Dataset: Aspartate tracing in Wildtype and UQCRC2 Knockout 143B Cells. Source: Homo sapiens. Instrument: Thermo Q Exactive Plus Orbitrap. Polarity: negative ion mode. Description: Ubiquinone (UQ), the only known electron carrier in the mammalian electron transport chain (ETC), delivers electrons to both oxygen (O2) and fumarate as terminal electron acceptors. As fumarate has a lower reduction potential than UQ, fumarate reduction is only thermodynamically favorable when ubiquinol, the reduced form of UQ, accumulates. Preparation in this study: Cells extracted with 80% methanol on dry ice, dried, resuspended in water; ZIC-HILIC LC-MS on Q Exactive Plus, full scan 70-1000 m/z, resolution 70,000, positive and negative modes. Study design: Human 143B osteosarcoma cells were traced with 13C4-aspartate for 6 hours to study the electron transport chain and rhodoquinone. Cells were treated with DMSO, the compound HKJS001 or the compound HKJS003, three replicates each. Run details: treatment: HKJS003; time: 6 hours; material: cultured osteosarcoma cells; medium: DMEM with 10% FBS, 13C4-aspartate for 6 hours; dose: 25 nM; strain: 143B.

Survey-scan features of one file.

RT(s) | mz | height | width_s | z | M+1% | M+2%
377 | 293.114 | 2.6e4 | 25 | - | - | -
379 | 118.040 | 6.7e4 | 10 | - | - | -
379 | 198.953 | 4.2e4 | 57 | - | - | -
379 | 162.066 | 3.6e4 | 7 | - | - | -
379 | 312.011 | 3.3e4 | 48 | - | - | -
379 | 146.965 | 3.0e4 | 20 | - | - | -
380 | 157.024 | 8.8e4 | 6 | - | - | -
380 | 124.990 | 6.1e4 | 22 | - | - | -
380 | 194.939 | 4.8e4 | 49 | - | - | -
380 | 180.957 | 3.3e4 | 26 | - | - | -
380 | 204.912 | 3.2e4 | 44 | - | - | -
380 | 120.044 | 2.8e4 | 113 | - | - | -
380 | 153.054 | 2.8e4 | 42 | - | - | -
380 | 177.091 | 2.5e4 | 16 | - | - | -
380 | 197.081 | 2.4e4 | 28 | - | - | -
380 | 228.931 | 2.4e4 | 32 | - | - | -
380 | 180.991 | 2.4e4 | 12 | - | - | -
380 | 201.149 | 2.4e4 | 17 | - | - | -
382 | 108.020 | 3.6e4 | 12 | - | - | -
382 | 313.931 | 3.1e4 | 62 | - | - | -
382 | 168.910 | 2.4e4 | 26 | - | - | -
383 | 162.959 | 5.2e4 | 39 | - | - | -
385 | 116.927 | 2.4e5 | 4 | - | - | -
385 | 167.034 | 1.8e5 | 20 | 1 | 11 | -
385 | 157.116 | 6.5e4 | 10 | - | - | -
385 | 77.968 | 4.4e4 | 105 | - | - | -
385 | 167.053 | 2.7e4 | 23 | - | - | -
386 | 243.062 | 9.9e4 | 16 | - | - | -
386 | 180.032 | 7.9e4 | 19 | - | - | -
386 | 173.956 | 7.3e4 | 93 | - | - | -
386 | 146.081 | 6.9e4 | 17 | - | - | -
386 | 125.899 | 5.3e4 | 12 | - | - | -
386 | 133.051 | 3.8e4 | 9 | - | - | -
386 | 148.050 | 3.4e4 | 12 | - | - | -
386 | 127.014 | 3.4e4 | 49 | - | - | -
386 | 79.956 | 3.2e4 | 29 | - | - | -
386 | 113.096 | 2.6e4 | 7 | - | - | -
386 | 107.043 | 2.6e4 | 6 | - | - | -
386 | 172.097 | 2.5e4 | 7 | - | - | -
386 | 214.188 | 2.5e4 | 7 | - | - | -
386 | 93.000 | 2.4e4 | 41 | - | - | -
388 | 130.094 | 1.4e5 | 9 | - | - | -
388 | 108.020 | 3.8e4 | 6 | - | - | -
388 | 109.028 | 3.5e4 | 73 | - | - | -
388 | 122.034 | 3.4e4 | 6 | - | - | -
388 | 107.933 | 3.1e4 | 17 | - | - | -
388 | 178.902 | 2.8e4 | 17 | - | - | -
388 | 134.864 | 2.6e4 | 19 | - | - | -
388 | 189.076 | 2.4e4 | 17 | - | - | -
389 | 233.077 | 5.2e4 | 16 | - | - | -
389 | 161.038 | 4.0e4 | 17 | - | - | -
389 | 164.107 | 3.5e4 | 22 | - | - | -
389 | 99.018 | 2.5e4 | 7 | - | - | -
389 | 84.950 | 2.3e4 | 6 | - | - | -
390 | 157.024 | 1.9e5 | 16 | - | - | -
390 | 192.032 | 6.2e4 | 29 | - | - | -
390 | 155.946 | 4.8e4 | 67 | - | - | -
390 | 127.896 | 3.4e4 | 49 | - | - | -
390 | 88.002 | 2.8e4 | 42 | - | - | -
390 | 237.134 | 2.7e4 | 23 | - | - | -
390 | 215.055 | 2.6e4 | 15 | - | - | -
392 | 91.021 | 2.4e5 | 52 | - | - | -
392 | 113.034 | 1.8e5 | 19 | - | - | -
392 | 377.141 | 7.1e4 | 54 | 1 | 16 | -
392 | 166.060 | 2.7e4 | 12 | - | - | -
392 | 134.972 | 2.6e4 | 7 | - | - | -
392 | 162.956 | 2.5e4 | 10 | - | - | -
392 | 149.059 | 2.4e4 | 10 | - | - | -
393 | 157.129 | 6.6e4 | 7 | - | - | -
393 | 197.117 | 5.1e4 | 170 | - | - | -
393 | 174.953 | 4.8e4 | 90 | - | - | -
393 | 237.870 | 3.6e4 | 65 | - | - | -
393 | 290.036 | 3.3e4 | 19 | - | - | -
393 | 367.139 | 3.0e4 | 20 | - | - | -
393 | 214.054 | 2.9e4 | 13 | - | - | -
393 | 130.058 | 2.9e4 | 15 | - | - | -
393 | 239.871 | 2.8e4 | 48 | - | - | -
393 | 198.112 | 2.8e4 | 9 | - | - | -
393 | 283.078 | 2.7e4 | 7 | - | - | -
393 | 291.065 | 2.6e4 | 13 | - | - | -
394 | 256.059 | 2.8e4 | 15 | - | - | -
395 | 255.132 | 1.5e5 | 17 | 1 | 15 | 4
395 | 156.102 | 5.0e4 | 74 | - | - | -
395 | 117.048 | 4.7e4 | 22 | - | - | -
395 | 146.965 | 3.5e4 | 9 | - | - | -
395 | 184.097 | 3.4e4 | 84 | - | - | -
395 | 170.100 | 2.7e4 | 13 | - | - | -
395 | 152.034 | 2.4e4 | 9 | - | - | -
396 | 327.159 | 1.0e5 | 20 | - | - | -
396 | 95.979 | 9.5e4 | 118 | - | - | -
396 | 289.070 | 7.0e4 | 13 | - | - | -
396 | 240.870 | 6.3e4 | 61 | - | - | -
396 | 234.871 | 4.4e4 | 28 | - | - | -
396 | 201.048 | 4.1e4 | 19 | - | - | -
396 | 143.034 | 4.0e4 | 31 | - | - | -
396 | 156.943 | 3.3e4 | 19 | - | - | -
396 | 165.091 | 2.5e4 | 17 | - | - | -
398 | 206.046 | 1.3e5 | 54 | - | - | -
398 | 125.899 | 5.5e4 | 12 | - | - | -
398 | 174.061 | 4.4e4 | 16 | - | - | -
398 | 238.869 | 4.2e4 | 62 | - | - | -
398 | 188.100 | 3.2e4 | 9 | - | - | -
398 | 152.070 | 3.1e4 | 39 | - | - | -
398 | 279.098 | 3.1e4 | 28 | - | - | -
398 | 112.998 | 2.8e4 | 16 | - | - | -
398 | 242.872 | 2.7e4 | 33 | - | - | -
398 | 190.001 | 2.6e4 | 12 | - | - | -
398 | 236.870 | 2.6e4 | 49 | - | - | -
399 | 145.050 | 2.1e5 | 4 | - | - | -
399 | 132.055 | 2.1e5 | 19 | - | - | -
399 | 83.024 | 1.6e5 | 12 | - | - | -
399 | 148.050 | 1.3e5 | 4 | - | - | -
399 | 91.029 | 9.2e4 | 6 | - | - | -
399 | 163.061 | 9.1e4 | 6 | - | - | -
399 | 134.035 | 8.6e4 | 4 | - | - | -
399 | 118.040 | 8.3e4 | 13 | - | - | -
399 | 121.051 | 7.8e4 | 19 | - | - | -
399 | 92.024 | 7.6e4 | 19 | - | - | -
399 | 123.055 | 7.3e4 | 54 | - | - | -
399 | 157.115 | 6.4e4 | 6 | - | - | -
399 | 150.066 | 6.3e4 | 17 | - | - | -
399 | 95.024 | 6.2e4 | 13 | - | - | -
399 | 105.044 | 6.1e4 | 12 | - | - | -
399 | 124.050 | 6.0e4 | 6 | - | - | -
399 | 186.077 | 4.7e4 | 7 | - | - | -
399 | 127.039 | 4.4e4 | 60 | - | - | -
399 | 208.934 | 4.4e4 | 31 | - | - | -
399 | 139.039 | 2.6e4 | 9 | - | - | -
399 | 183.065 | 2.6e4 | 25 | - | - | -
399 | 93.030 | 2.5e4 | 6 | - | - | -
401 | 139.006 | 7.9e4 | 35 | - | - | -
401 | 134.863 | 3.9e4 | 6 | - | - | -
401 | 218.103 | 2.9e4 | 25 | - | - | -
401 | 105.018 | 2.7e4 | 9 | - | - | -
401 | 215.092 | 2.6e4 | 17 | - | - | -
401 | 134.893 | 2.5e4 | 10 | - | - | -
402 | 101.023 | 2.3e5 | 10 | - | - | -
402 | 114.055 | 2.3e5 | 7 | - | - | -
402 | 286.013 | 3.0e4 | 51 | - | - | -
402 | 97.064 | 2.8e4 | 13 | - | - | -
402 | 153.054 | 2.6e4 | 12 | - | - | -
402 | 191.107 | 2.4e4 | 6 | - | - | -
402 | 133.086 | 2.4e4 | 16 | - | - | -
403 | 258.920 | 5.8e4 | 65 | - | - | -
403 | 175.061 | 3.7e4 | 7 | - | - | -
403 | 208.097 | 2.5e4 | 12 | - | - | -
403 | 149.059 | 2.4e4 | 17 | - | - | -
405 | 152.995 | 7.5e4 | 16 | - | - | -
405 | 91.029 | 7.5e4 | 6 | - | - | -
405 | 125.899 | 5.4e4 | 9 | - | - | -
405 | 253.117 | 4.3e4 | 6 | - | - | -
405 | 147.066 | 3.4e4 | 6 | - | - | -
405 | 114.934 | 2.9e4 | 9 | - | - | -
405 | 79.956 | 2.6e4 | 15 | - | - | -
406 | 157.128 | 6.0e4 | 6 | - | - | -
406 | 88.002 | 2.7e4 | 19 | - | - | -
408 | 325.143 | 4.4e4 | 8 | 1 | 11 | -
408 | 172.045 | 2.7e4 | 6 | - | - | -
409 | 206.066 | 1.7e5 | 19 | - | - | -
409 | 157.129 | 6.3e4 | 7 | - | - | -
409 | 187.107 | 6.2e4 | 17 | - | - | -
409 | 156.138 | 3.3e4 | 97 | - | - | -
409 | 91.039 | 3.0e4 | 41 | - | - | -
409 | 153.991 | 3.0e4 | 29 | - | - | -
409 | 268.071 | 2.5e4 | 12 | - | - | -
409 | 179.070 | 2.4e4 | 19 | - | - | -
409 | 112.050 | 2.4e4 | 9 | - | - | -
412 | 87.044 | 1.8e5 | 80 | - | - | -
412 | 78.958 | 1.3e5 | 161 | - | - | -
412 | 308.012 | 3.9e4 | 26 | - | - | -
412 | 391.092 | 3.6e4 | 29 | - | - | -
412 | 99.080 | 2.9e4 | 20 | - | - | -
412 | 229.071 | 2.7e4 | 37 | - | - | -
412 | 125.034 | 2.6e4 | 9 | - | - | -
414 | 242.040 | 1.3e5 | 25 | - | - | -
414 | 139.006 | 8.8e4 | 7 | - | - | -
414 | 156.065 | 4.4e4 | 96 | - | - | -
414 | 162.039 | 4.0e4 | 17 | - | - | -
414 | 115.058 | 3.1e4 | 13 | - | - | -
414 | 141.018 | 2.6e4 | 12 | - | - | -
414 | 111.080 | 2.6e4 | 10 | - | - | -
414 | 142.094 | 2.5e4 | 15 | - | - | -
415 | 152.001 | 7.3e4 | 19 | - | - | -
415 | 125.899 | 5.9e4 | 6 | - | - | -
415 | 108.020 | 4.5e4 | 6 | - | - | -
415 | 134.060 | 3.1e4 | 7 | - | - | -
415 | 292.891 | 2.4e4 | 29 | - | - | -
415 | 432.008 | 2.6e4 | 14 | - | - | -
417 | 94.036 | 2.2e5 | 33 | - | - | -
417 | 140.070 | 9.6e4 | 110 | - | - | -
417 | 308.057 | 8.5e4 | 54 | - | - | -
417 | 168.077 | 8.0e4 | 15 | - | - | -
417 | 157.115 | 6.9e4 | 16 | - | - | -
417 | 174.946 | 6.5e4 | 23 | - | - | -
417 | 105.033 | 3.3e4 | 81 | - | - | -
417 | 150.055 | 3.2e4 | 74 | - | - | -
417 | 72.008 | 2.6e4 | 7 | - | - | -
417 | 595.214 | 5.1e4 | 17 | - | - | -
418 | 96.976 | 7.5e4 | 113 | - | - | -
418 | 356.027 | 3.7e4 | 15 | - | - | -
418 | 196.028 | 3.7e4 | 12 | - | - | -
418 | 143.034 | 3.3e4 | 17 | - | - | -
418 | 186.157 | 3.0e4 | 9 | - | - | -
418 | 180.076 | 3.0e4 | 7 | - | - | -
418 | 183.065 | 2.6e4 | 7 | - | - | -
418 | 93.030 | 2.6e4 | 16 | - | - | -
418 | 126.091 | 2.5e4 | 7 | - | - | -
418 | 132.029 | 2.4e4 | 12 | - | - | -
419 | 594.211 | 1.7e5 | 13 | - | - | -
419 | 235.953 | 3.6e4 | 19 | - | - | -
419 | 238.025 | 3.0e4 | 18 | - | - | -
419 | 225.054 | 2.9e4 | 17 | - | - | -
419 | 331.091 | 2.6e4 | 21 | - | - | -
419 | 164.107 | 2.4e4 | 28 | - | - | -
419 | 378.002 | 2.4e4 | 14 | - | - | -
420 | 232.924 | 1.1e5 | 26 | - | - | -
420 | 300.025 | 1.1e5 | 17 | - | - | -
420 | 602.242 | 3.7e4 | 22 | 1 | 28 | -
420 | 413.998 | 2.7e4 | 16 | - | - | -
421 | 405.104 | 2.1e5 | 16 | 1 | 19 | 3
421 | 220.046 | 8.9e4 | 20 | - | - | -
421 | 259.129 | 8.7e4 | 13 | - | - | -
421 | 406.902 | 7.5e4 | 23 | - | - | -
421 | 586.180 | 6.4e4 | 12 | 1 | 32 | -
421 | 105.934 | 5.7e4 | 158 | - | - | -
421 | 125.899 | 4.7e4 | 9 | - | - | -
421 | 427.085 | 3.5e4 | 18 | - | - | -
421 | 216.098 | 3.4e4 | 15 | - | - | -
421 | 181.062 | 3.2e4 | 7 | - | - | -
421 | 491.988 | 3.2e4 | 15 | 1 | 22 | -
421 | 186.084 | 3.2e4 | 33 | - | - | -
421 | 602.153 | 3.0e4 | 10 | 1 | 32 | -
421 | 246.057 | 2.9e4 | 25 | - | - | -
421 | 138.055 | 2.7e4 | 12 | - | - | -
421 | 153.054 | 2.6e4 | 7 | - | - | -
421 | 163.075 | 2.4e4 | 16 | - | - | -
421 | 421.078 | 1.2e5 | 16 | 1 | 20 | -
421 | 564.183 | 8.5e4 | 12 | 1 | 41 | 16
422 | 163.039 | 1.8e5 | 16 | - | - | -
422 | 265.044 | 1.5e5 | 17 | - | - | -
422 | 119.049 | 1.2e5 | 17 | - | - | -
422 | 417.060 | 7.3e4 | 15 | 1 | 22 | 45
422 | 157.128 | 6.8e4 | 7 | - | - | -
422 | 273.076 | 5.0e4 | 21 | - | - | -
422 | 598.134 | 4.9e4 | 13 | - | - | -
422 | 196.064 | 3.9e4 | 13 | - | - | -
422 | 222.043 | 3.4e4 | 15 | - | - | -
422 | 599.133 | 3.4e4 | 13 | - | - | -
422 | 503.081 | 3.2e4 | 16 | - | - | -
422 | 361.140 | 3.0e4 | 9 | - | - | -
422 | 423.102 | 2.8e4 | 20 | - | - | -
422 | 439.041 | 2.5e4 | 16 | - | - | -
422 | 307.080 | 2.4e4 | 16 | - | - | -
422 | 150.091 | 2.4e4 | 7 | - | - | -
423 | 336.898 | 4.5e4 | 23 | 1 | 27 | -
423 | 600.130 | 2.3e4 | 14 | - | - | -
424 | 194.905 | 2.2e5 | 102 | - | - | -
424 | 195.905 | 3.9e4 | 57 | - | - | -
424 | 144.065 | 3.4e4 | 58 | - | - | -
424 | 253.996 | 3.1e4 | 15 | - | - | -
424 | 511.113 | 3.1e4 | 22 | - | - | -
424 | 348.087 | 2.7e4 | 15 | - | - | -
424 | 413.123 | 2.4e4 | 25 | - | - | -
424 | 258.014 | 4.0e4 | 25 | - | - | -
424 | 369.098 | 3.6e4 | 13 | - | - | -
425 | 218.022 | 1.4e5 | 25 | - | - | -
425 | 369.109 | 1.1e5 | 26 | - | - | -
425 | 151.060 | 8.1e4 | 19 | - | - | -
425 | 157.129 | 6.6e4 | 7 | - | - | -
425 | 108.020 | 4.2e4 | 6 | - | - | -
425 | 90.026 | 3.4e4 | 12 | - | - | -
425 | 113.096 | 2.9e4 | 15 | - | - | -
425 | 245.043 | 2.9e4 | 13 | - | - | -
425 | 218.103 | 2.9e4 | 15 | - | - | -
425 | 214.188 | 2.7e4 | 61 | - | - | -
425 | 341.171 | 2.7e4 | 13 | - | - | -
427 | 157.115 | 5.8e4 | 7 | - | - | -
427 | 260.038 | 5.0e4 | 26 | - | - | -
427 | 413.136 | 4.9e4 | 26 | - | - | -
427 | 126.055 | 4.2e4 | 199 | - | - | -
427 | 149.044 | 3.5e4 | 17 | - | - | -
427 | 215.092 | 2.9e4 | 25 | - | - | -
427 | 272.883 | 2.8e4 | 46 | - | - | -
427 | 188.100 | 2.6e4 | 22 | - | - | -
427 | 134.893 | 2.6e4 | 9 | - | - | -
428 | 132.055 | 1.9e5 | 10 | - | - | -
428 | 145.050 | 1.6e5 | 7 | - | - | -
428 | 246.109 | 7.9e4 | 26 | 1 | 7 | -
428 | 91.029 | 7.6e4 | 4 | - | - | -
428 | 187.060 | 5.3e4 | 109 | - | - | -
428 | 146.965 | 3.8e4 | 25 | - | - | -
428 | 201.076 | 3.5e4 | 77 | - | - | -
428 | 184.061 | 3.5e4 | 32 | - | - | -
428 | 173.045 | 3.5e4 | 13 | - | - | -
428 | 114.934 | 3.4e4 | 6 | - | - | -
428 | 228.088 | 3.3e4 | 4 | - | - | -
428 | 175.071 | 3.2e4 | 12 | - | - | -
428 | 242.103 | 2.9e4 | 49 | - | - | -
428 | 127.050 | 2.7e4 | 28 | - | - | -
430 | 108.020 | 4.4e4 | 12 | - | - | -
430 | 91.039 | 3.1e4 | 52 | - | - | -
430 | 115.002 | 3.0e4 | 46 | - | - | -
431 | 128.009 | 4.0e4 | 19 | - | - | -
431 | 235.953 | 3.6e4 | 7 | - | - | -
431 | 211.169 | 2.9e4 | 47 | - | - | -
433 | 195.138 | 3.1e4 | 41 | - | - | -
434 | 157.129 | 6.7e4 | 10 | - | - | -
434 | 125.899 | 4.3e4 | 6 | - | - | -
434 | 383.113 | 4.0e4 | 10 | 1 | 33 | -
434 | 123.080 | 4.0e4 | 131 | - | - | -
434 | 114.934 | 3.8e4 | 7 | - | - | -
434 | 377.141 | 3.7e4 | 39 | - | - | -
434 | 105.018 | 3.4e4 | 45 | - | - | -
434 | 149.059 | 3.0e4 | 47 | - | - | -
434 | 152.070 | 2.7e4 | 7 | - | - | -
434 | 205.082 | 2.6e4 | 23 | - | - | -
435 | 196.073 | 4.6e4 | 12 | - | - | -
435 | 204.912 | 2.8e4 | 15 | - | - | -
435 | 215.055 | 2.7e4 | 28 | - | - | -
437 | 173.092 | 1.2e5 | 16 | - | - | -
437 | 140.964 | 5.6e4 | 19 | - | - | -
437 | 134.959 | 3.0e4 | 15 | - | - | -
437 | 126.091 | 2.5e4 | 15 | - | - | -
437 | 264.037 | 2.4e4 | 9 | - | - | -
438 | 162.039 | 5.6e4 | 15 | - | - | -
438 | 168.910 | 3.4e4 | 42 | - | - | -
438 | 78.965 | 3.0e4 | 55 | - | - | -
438 | 90.026 | 2.5e4 | 16 | - | - | -
438 | 99.924 | 2.4e4 | 44 | - | - | -
439 | 355.097 | 3.7e4 | 35 | - | - | -
440 | 194.939 | 5.4e4 | 35 | - | - | -
440 | 171.076 | 4.7e4 | 19 | - | - | -
440 | 117.927 | 4.7e4 | 54 | - | - | -
440 | 91.930 | 3.3e4 | 28 | - | - | -
440 | 165.054 | 3.1e4 | 31 | - | - | -
440 | 79.956 | 3.0e4 | 26 | - | - | -
440 | 153.054 | 2.7e4 | 35 | - | - | -
440 | 140.034 | 2.7e4 | 13 | - | - | -
440 | 72.008 | 2.6e4 | 10 | - | - | -
440 | 233.077 | 3.7e4 | 14 | - | - | -
440 | 400.129 | 2.7e4 | 17 | - | - | -
441 | 164.037 | 1.7e5 | 15 | - | - | -
441 | 90.932 | 9.7e4 | 70 | - | - | -
441 | 110.974 | 6.9e4 | 121 | - | - | -
441 | 290.088 | 3.6e4 | 16 | 1 | 12 | -
441 | 88.002 | 2.9e4 | 19 | - | - | -
441 | 152.034 | 2.4e4 | 19 | - | - | -
443 | 143.034 | 6.3e4 | 32 | - | - | -
443 | 239.003 | 4.4e4 | 19 | - | - | -
443 | 150.001 | 3.9e4 | 58 | - | - | -
443 | 173.045 | 2.9e4 | 22 | - | - | -
443 | 132.029 | 2.8e4 | 10 | - | - | -
443 | 344.101 | 3.2e4 | 10 | - | - | -
444 | 113.023 | 1.4e5 | 25 | - | - | -
444 | 71.012 | 1.0e5 | 25 | - | - | -
444 | 121.051 | 4.5e4 | 4 | - | - | -
444 | 114.935 | 3.6e4 | 17 | - | - | -
444 | 183.065 | 2.6e4 | 7 | - | - | -
444 | 146.045 | 2.4e4 | 6 | - | - | -
446 | 283.029 | 9.1e4 | 19 | - | - | -
446 | 366.108 | 8.6e4 | 14 | - | - | -
446 | 245.114 | 5.2e4 | 15 | 1 | 8 | -
446 | 322.082 | 3.9e4 | 12 | - | - | -
446 | 99.080 | 2.5e4 | 16 | - | - | -
446 | 360.010 | 2.6e4 | 22 | - | - | -
447 | 287.052 | 2.0e5 | 15 | 1 | 12 | -
447 | 361.007 | 9.5e4 | 20 | 1 | 18 | -
447 | 134.046 | 4.8e4 | 115 | - | - | -
447 | 308.098 | 3.4e4 | 13 | - | - | -
447 | 156.138 | 3.4e4 | 57 | - | - | -
447 | 109.028 | 3.3e4 | 42 | - | - | -
447 | 186.157 | 2.6e4 | 10 | - | - | -
447 | 153.991 | 2.4e4 | 6 | - | - | -
447 | 291.065 | 2.5e4 | 16 | - | - | -
449 | 111.019 | 2.2e5 | 19 | - | - | -
449 | 132.055 | 1.7e5 | 16 | - | - | -
449 | 145.050 | 1.6e5 | 9 | - | - | -
449 | 323.078 | 1.5e5 | 13 | 1 | 14 | -
449 | 179.055 | 1.3e5 | 23 | - | - | -
449 | 242.051 | 8.0e4 | 20 | - | - | -
449 | 120.055 | 6.8e4 | 26 | - | - | -
449 | 148.050 | 6.5e4 | 17 | - | - | -
449 | 91.029 | 6.5e4 | 22 | - | - | -
449 | 92.024 | 5.7e4 | 19 | - | - | -
449 | 125.899 | 5.3e4 | 12 | - | - | -
449 | 99.018 | 3.2e4 | 26 | - | - | -
449 | 166.060 | 2.5e4 | 9 | - | - | -
450 | 167.106 | 4.6e4 | 38 | - | - | -
450 | 282.033 | 2.7e4 | 19 | - | - | -
450 | 184.061 | 2.4e4 | 25 | - | - | -
451 | 95.024 | 4.6e4 | 36 | - | - | -
451 | 153.016 | 3.8e4 | 19 | - | - | -
453 | 78.957 | 1.2e5 | 6 | - | - | -
453 | 162.959 | 4.7e4 | 34 | - | - | -
453 | 167.020 | 2.5e4 | 16 | - | - | -
453 | 88.002 | 2.4e4 | 9 | - | - | -
454 | 211.000 | 1.1e5 | 13 | - | - | -
454 | 267.025 | 6.3e4 | 13 | - | - | -
454 | 125.899 | 4.6e4 | 6 | - | - | -
454 | 105.033 | 3.1e4 | 47 | - | - | -
